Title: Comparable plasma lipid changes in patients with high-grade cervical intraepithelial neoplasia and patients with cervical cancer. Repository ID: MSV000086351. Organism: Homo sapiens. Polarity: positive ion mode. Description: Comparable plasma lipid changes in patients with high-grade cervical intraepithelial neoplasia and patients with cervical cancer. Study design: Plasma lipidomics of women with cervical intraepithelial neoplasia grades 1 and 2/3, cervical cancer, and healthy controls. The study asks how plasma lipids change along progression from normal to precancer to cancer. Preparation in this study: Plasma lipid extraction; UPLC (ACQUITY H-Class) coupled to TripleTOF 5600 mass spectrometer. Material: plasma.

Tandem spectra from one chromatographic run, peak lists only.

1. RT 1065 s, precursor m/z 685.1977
mz_array <- c(684.957, 685.035, 685.139, 685.161, 685.172, 685.183, 685.194, 685.213, 685.220, 685.420, 685.542, 685.557, 685.568, 685.590, 685.608)
intensity_array <- c(1401, 1401, 1401, 1869, 3830, 7197, 9530, 9999, 4765, 2898, 2430, 3830, 2430, 2430, 1869)

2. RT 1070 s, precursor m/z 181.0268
mz_array <- c(122.967, 122.972, 139.995, 140.000, 163.996, 181.028)
intensity_array <- c(3913, 5756, 9999, 4755, 4450, 9413)

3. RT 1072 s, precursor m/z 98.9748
mz_array <- c(54.993, 55.002, 58.070, 80.978, 81.072, 98.973, 98.976)
intensity_array <- c(1904, 414, 435, 414, 435, 7743, 9999)

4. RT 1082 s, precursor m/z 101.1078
mz_array <- c(55.055, 55.062, 57.047, 58.065, 59.048, 59.063, 59.074, 59.079, 73.052, 83.049, 83.084, 86.037, 101.107, 101.110)
intensity_array <- c(403, 403, 403, 403, 403, 2863, 1250, 403, 403, 403, 403, 403, 7538, 9999)

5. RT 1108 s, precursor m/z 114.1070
mz_array <- c(54.037, 68.053, 69.072, 69.996, 71.094, 79.052, 79.054, 79.061, 86.096, 96.079, 97.072)
intensity_array <- c(5000, 5000, 5000, 5000, 5000, 5000, 9999, 5000, 5000, 9999, 5000)

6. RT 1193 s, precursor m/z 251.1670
mz_array <- c(59.049, 98.981, 117.092, 174.989, 175.136, 251.169)
intensity_array <- c(2258, 3227, 3227, 5483, 3227, 9999)
